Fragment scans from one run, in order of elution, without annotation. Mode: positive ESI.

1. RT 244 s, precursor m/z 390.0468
88.1128/9, 109.1020/4, 129.0521/6, 147.0626/7, 149.0213/7, 239.0596/13, 260.1929/6, 261.1613/6, 265.8685/4, 307.1646/4, 307.1779/7, 311.2944/100, 329.8650/4, 329.9607/5, 341.2774/7, 341.3013/11, 348.9821/16, 349.0044/5, 349.0639/9, 349.3224/14, 355.0666/6, 355.2064/9, 355.2887/5, 355.3162/22, 373.1745/4, 373.2353/7, 373.2777/5, 373.3268/74

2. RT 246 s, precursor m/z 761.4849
179.1063/4, 219.1745/85, 688.3925/4, 744.4556/11, 761.4835/100

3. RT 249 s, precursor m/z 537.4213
59.0624/41, 85.0288/4, 88.1112/21, 89.1152/4, 167.0799/4, 281.0562/5, 337.2011/17, 337.2202/7, 375.2957/7, 385.2972/19, 386.2965/8, 400.0329/12, 403.3000/6, 413.2628/8, 417.2802/26, 433.3036/45, 435.2963/6, 436.2443/14, 477.1855/4, 477.2927/13, 477.3259/100, 479.3647/4, 502.2469/6, 502.4320/11, 519.4873/13, 520.3678/13, 520.4376/28, 535.6768/9

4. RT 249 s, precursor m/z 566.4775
88.1133/12, 102.1256/2, 135.1167/3, 147.1180/3, 161.1341/2, 369.3523/100, 449.4365/3, 473.4320/3, 513.4440/3, 531.4378/3, 531.4812/12, 548.4733/3, 549.4482/3, 549.4860/13, 566.4774/78

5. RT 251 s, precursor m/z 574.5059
121.1012/3, 149.1363/2, 163.1493/3, 167.1436/2, 169.1913/2, 184.1478/3, 199.1662/3, 209.1902/3, 233.2267/2, 241.2194/3, 269.2472/2, 297.2790/3, 311.2951/6, 401.4173/12, 419.4285/29, 437.3335/3, 437.4348/96, 465.4290/37, 521.4565/9, 539.4620/31, 557.4730/100

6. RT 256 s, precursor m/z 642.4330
119.0851/16, 211.2049/12, 339.2498/4, 357.2619/43, 473.3236/22, 491.3340/65, 505.3331/2, 604.4364/6, 606.4395/3, 607.5177/2, 625.4078/100, 642.4394/89

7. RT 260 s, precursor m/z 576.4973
279.2326/33, 447.3496/2, 523.4514/6, 541.4595/18, 559.4729/100, 576.4943/85

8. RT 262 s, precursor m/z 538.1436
190.9999/3, 207.0315/50, 223.0635/98, 225.0416/2, 267.0005/2, 281.0513/100, 297.0805/14, 299.0652/18, 326.9644/3, 415.0406/3, 431.0585/3, 503.1031/10, 503.4456/3, 521.1177/45, 521.4582/3, 538.1440/45

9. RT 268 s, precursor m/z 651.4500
88.1136/6, 130.0229/9, 184.0710/66, 185.0739/9, 198.0855/72, 202.0701/5, 219.1734/54, 220.0836/19, 221.0809/5, 221.0901/3, 261.1112/41, 313.2694/3, 314.1502/4, 314.2849/3, 413.2715/9, 416.2531/100, 524.4706/3, 542.4588/8, 563.4095/4, 564.4080/8, 588.4893/4, 591.2820/3, 591.4285/3, 634.4173/29, 634.5234/12, 634.5400/7

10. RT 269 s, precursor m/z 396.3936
59.0635/100, 338.3407/11, 379.3078/4, 379.3625/3, 396.3947/68

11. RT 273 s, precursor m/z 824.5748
184.0728/21, 806.5669/100, 824.5760/89

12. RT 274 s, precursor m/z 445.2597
88.1122/3, 164.9833/9, 167.0792/8, 174.1502/2, 179.0017/13, 247.0634/10, 312.2872/2, 312.2977/4, 329.1347/2, 427.2494/100, 427.3408/3, 427.3622/6, 428.3392/7, 428.3544/4, 428.3762/3

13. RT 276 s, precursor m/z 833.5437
163.1093/2, 213.0915/2, 219.1730/4, 335.1796/2, 413.2737/2, 417.1583/59, 442.2991/2, 486.2077/2, 486.2281/2, 498.2268/5, 524.2722/2, 542.2832/2, 592.2640/13, 648.3361/9, 670.2668/2, 704.3870/13, 760.4590/7, 798.5139/3, 815.5643/3, 815.5981/3, 833.5376/100

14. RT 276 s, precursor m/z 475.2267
147.0194/7, 147.1172/3, 148.0243/3, 165.0318/3, 305.0294/2, 307.0415/3, 335.1751/2, 361.0997/2, 362.1017/3, 363.1021/6, 417.1591/10, 418.1641/27, 419.1642/100, 475.2287/73

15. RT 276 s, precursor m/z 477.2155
147.1166/2, 159.0800/3, 193.0409/2, 213.1632/4, 215.1424/12, 223.0523/15, 243.1748/4, 271.2052/18, 279.1150/28, 305.0343/14, 335.1773/53, 361.0971/38, 417.1604/100, 477.2187/6

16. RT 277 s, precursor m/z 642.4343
119.0855/4, 385.2935/3, 456.1378/3, 505.3522/5, 512.1966/9, 513.1937/9, 568.2548/6, 569.2625/12, 624.3225/3, 625.3209/100, 625.4074/18, 642.4396/12

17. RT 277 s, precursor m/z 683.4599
335.1757/2, 336.1760/2, 337.1840/2, 454.1296/2, 455.1252/3, 500.4431/3, 509.1880/3, 510.1879/10, 511.1900/16, 566.2507/7, 567.2520/20, 621.3124/4, 622.3126/18, 623.3168/100, 624.4345/5

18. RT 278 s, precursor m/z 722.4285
60.0841/1, 101.1086/2, 102.1290/48, 453.1209/1, 509.1873/3, 565.2516/3, 621.3096/45, 720.1171/1, 722.4266/100

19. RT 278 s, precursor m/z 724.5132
60.0835/3, 102.1287/100, 103.0877/3, 103.1314/37, 104.0730/4, 104.1335/4, 184.0718/9, 510.1939/3, 511.1880/5, 621.3117/9, 622.2905/4, 622.3175/14, 623.3179/54, 667.1992/3, 683.2316/23, 722.1224/3

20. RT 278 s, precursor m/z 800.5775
184.0733/22, 782.5669/100, 800.5771/74

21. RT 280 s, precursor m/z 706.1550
84.0840/4, 85.0855/8, 86.0995/18, 223.0481/5, 339.2682/8, 358.0733/19, 373.0917/7, 414.3001/3, 415.3047/7, 432.0718/7, 433.0821/11, 449.1277/17, 509.1788/8, 621.3005/30, 621.3172/16, 622.3062/6, 623.2994/6, 644.2824/3, 645.3056/35, 646.2998/100, 671.1463/3, 671.5551/12, 689.5609/12, 689.5727/9

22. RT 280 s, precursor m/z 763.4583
143.1183/12, 143.1547/100, 621.3163/3, 643.2973/4, 703.2980/9, 763.4542/52

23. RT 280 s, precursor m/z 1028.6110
391.2881/2, 509.1843/5, 565.2470/9, 621.3118/100, 638.3384/38, 1028.6088/13

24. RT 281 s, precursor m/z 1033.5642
413.2664/41, 621.3066/2, 643.2931/73, 1033.5671/100

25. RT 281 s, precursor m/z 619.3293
509.1814/100

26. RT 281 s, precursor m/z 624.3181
216.1446/1, 223.0537/2, 224.0563/2, 225.0578/1, 271.2060/1, 272.2094/1, 273.2125/1, 274.2162/1, 279.1162/1, 280.1190/2, 281.1206/2, 282.1234/1, 335.1785/1, 336.1801/2, 337.1841/2, 338.1877/1, 398.0568/1, 399.0627/1, 435.1592/1, 454.1266/1, 455.1263/4, 456.1301/3, 510.1842/2, 511.1903/10, 512.1911/17, 567.2532/4, 568.2557/15, 624.3190/100

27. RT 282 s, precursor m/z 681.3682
215.1438/3, 223.0523/6, 271.2064/7, 279.1155/8, 335.1774/12, 397.0601/2, 453.1228/12, 509.1846/34, 565.2477/39, 621.3087/100, 622.3145/3, 681.3730/9

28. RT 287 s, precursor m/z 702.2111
147.0661/2, 184.0734/67, 207.0314/3, 223.0636/11, 266.9980/9, 281.0498/12, 297.0809/8, 315.0971/2, 341.0183/19, 355.0717/46, 371.1016/42, 429.0905/32, 445.1204/29, 463.1243/2, 519.1397/3, 643.2921/8, 644.2961/23, 667.1766/10, 685.1719/2, 702.2152/100

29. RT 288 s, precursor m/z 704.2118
184.0733/8, 223.0628/3, 281.0513/3, 283.0524/3, 297.0830/2, 341.0193/4, 342.0200/3, 343.0163/5, 355.0663/8, 356.0717/4, 357.0706/9, 371.1018/5, 372.0997/5, 373.0976/10, 429.0878/5, 430.0949/3, 431.0828/9, 445.1215/5, 446.1242/3, 447.1208/9, 643.2921/7, 644.2948/100, 669.1672/6, 673.1696/2, 704.2105/49

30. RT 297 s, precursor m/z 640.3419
336.1826/2, 510.1914/6, 511.1922/12, 566.2540/4, 567.2547/12, 623.3161/100, 640.3416/22

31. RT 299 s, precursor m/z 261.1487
88.1109/7, 98.9755/100, 99.9792/35, 140.0019/25, 141.0047/6, 159.0304/20, 160.0376/24, 200.0110/15, 201.0643/18, 244.1911/16, 261.1464/34

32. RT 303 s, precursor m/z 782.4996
184.0734/4, 514.4595/6, 617.4144/2, 638.4529/18, 697.5247/64, 700.5315/1, 720.5112/2, 764.5556/18, 782.5037/100

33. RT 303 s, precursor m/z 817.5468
163.1114/5, 179.1063/3, 219.1746/17, 346.1771/1, 364.1860/4, 470.2272/8, 475.2579/1, 503.2956/3, 526.2908/10, 576.2718/6, 582.3540/3, 632.3340/15, 688.3953/51, 697.5329/2, 713.4896/5, 744.4579/23, 757.5432/3, 800.5209/12, 817.5461/100

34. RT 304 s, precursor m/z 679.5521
59.0632/30, 184.0721/100, 185.0760/29, 186.0775/13, 187.0768/7, 619.1794/3, 621.3430/3, 622.4816/4, 677.1868/4

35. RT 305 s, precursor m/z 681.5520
59.0630/1, 184.0731/1, 271.2055/1, 279.1138/1, 335.1831/1, 453.1300/1, 468.4776/1, 474.4645/2, 492.4813/1, 498.4858/12, 509.1889/2, 565.2515/3, 621.3083/18, 622.3109/1, 622.4789/27, 639.3210/1, 681.5502/100

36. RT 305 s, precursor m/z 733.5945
184.0729/41, 282.2788/21, 657.5256/2, 675.5433/100, 715.5700/2, 716.5207/14

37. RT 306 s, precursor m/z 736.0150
102.1317/10, 104.1056/4, 184.0723/18, 329.0080/5, 391.2778/5, 537.1440/12, 595.4535/13, 595.4752/5, 617.1808/10, 618.1614/7, 618.1895/26, 638.4733/10, 676.4659/42, 678.5189/100, 697.5225/11, 698.5264/26, 705.5099/25, 706.0054/46, 706.5157/16

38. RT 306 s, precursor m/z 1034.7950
413.2714/65, 414.2644/12, 414.2808/13, 515.4655/9, 638.4323/3, 638.4608/16, 643.2714/22, 643.2971/42, 644.2859/69, 644.3060/21, 697.5184/100, 698.5156/23, 698.5599/7, 895.1902/11, 895.2325/4, 963.7026/12, 965.2762/4, 972.6484/4, 981.7283/12, 1003.6713/16, 1003.9039/16, 1004.9371/16, 1034.8016/35

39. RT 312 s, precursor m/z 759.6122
184.0734/24, 701.5558/100, 759.6078/18

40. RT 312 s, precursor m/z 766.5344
184.0739/12, 308.2930/12, 359.2571/4, 361.2714/2, 376.3341/2, 390.2660/2, 392.2967/2, 540.4750/3, 541.4771/5, 583.3915/2, 607.4986/3, 625.5350/3, 642.4184/2, 643.4211/2, 644.4312/2, 664.4205/1, 664.4550/4, 665.4764/4, 679.5109/4, 708.5606/3, 723.5394/29, 724.5320/21, 724.5631/6, 725.5424/3, 746.5104/2, 748.5208/25, 749.5309/5, 766.5402/100

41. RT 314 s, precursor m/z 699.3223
146.9769/9, 184.0730/24, 516.4521/4, 516.4746/33, 522.1402/4, 639.1693/100, 640.4635/66, 640.4907/5, 682.3968/56

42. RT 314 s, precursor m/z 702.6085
125.0011/4, 184.0737/100, 185.0768/37, 684.5547/9, 700.3207/4

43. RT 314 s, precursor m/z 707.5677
184.0746/1, 494.4918/2, 500.4884/1, 518.4984/1, 524.5021/14, 630.4744/1, 648.4945/26, 707.5674/100

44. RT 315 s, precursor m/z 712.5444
59.0656/2, 184.0741/35, 500.4883/7, 518.5028/2, 523.4730/4, 529.4706/3, 540.4768/21, 541.4832/6, 653.4525/3, 653.4836/4, 664.4646/35, 665.4721/3, 683.0071/2, 699.3148/3, 701.5613/100, 702.5612/18, 712.5367/99

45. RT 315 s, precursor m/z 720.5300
100.1148/2, 125.0032/1, 184.0748/6, 185.0788/1, 239.0824/1, 262.2541/1, 280.2642/1, 313.1415/1, 391.2771/1, 391.2943/1, 461.7958/1, 500.4630/1, 500.4837/7, 501.4790/1, 501.5005/1, 518.4919/6, 519.5098/2, 621.3470/18, 621.4197/1, 628.9966/1, 662.4489/1, 680.4250/2, 680.4404/1, 690.9953/5, 691.5057/4, 718.2292/1, 718.2474/1, 720.5328/100

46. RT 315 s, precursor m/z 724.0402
540.4766/30, 541.4783/58, 664.4679/38, 665.4701/100, 724.0448/8

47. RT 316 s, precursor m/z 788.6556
184.0746/20, 599.5013/5, 701.5584/100, 723.5384/3, 729.4298/3, 756.5571/3, 770.5849/3, 770.6282/3, 771.5146/6, 788.6598/5

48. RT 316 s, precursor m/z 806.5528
184.0737/17, 550.3433/1, 623.4907/1, 660.4625/2, 661.4670/41, 662.4770/1, 665.4727/1, 690.4673/2, 706.4533/1, 706.4764/1, 723.5363/1, 724.5433/6, 747.4993/3, 748.5543/1, 760.5480/3, 806.5558/100

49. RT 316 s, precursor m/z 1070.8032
104.1094/1, 518.4974/1, 621.3141/2, 680.3944/7, 680.4283/2, 720.5485/4, 721.0563/3, 723.5433/6, 725.5563/4, 739.5049/3, 1039.7153/3, 1070.8085/100

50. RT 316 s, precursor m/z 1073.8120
540.4767/6, 664.4434/4, 664.4665/14, 665.4775/5, 707.5588/2, 723.5398/89, 724.5236/5, 724.5577/9, 739.4973/2, 776.5151/2, 822.5003/5, 1042.9331/2, 1055.7393/2, 1073.8113/100

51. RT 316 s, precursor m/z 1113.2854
104.1108/3, 540.4777/6, 664.4375/3, 664.4775/12, 699.5350/3, 723.5431/100, 724.5354/5, 724.5469/11, 1082.2881/7, 1096.7010/15

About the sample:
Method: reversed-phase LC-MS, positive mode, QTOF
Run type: pooled QC
Project: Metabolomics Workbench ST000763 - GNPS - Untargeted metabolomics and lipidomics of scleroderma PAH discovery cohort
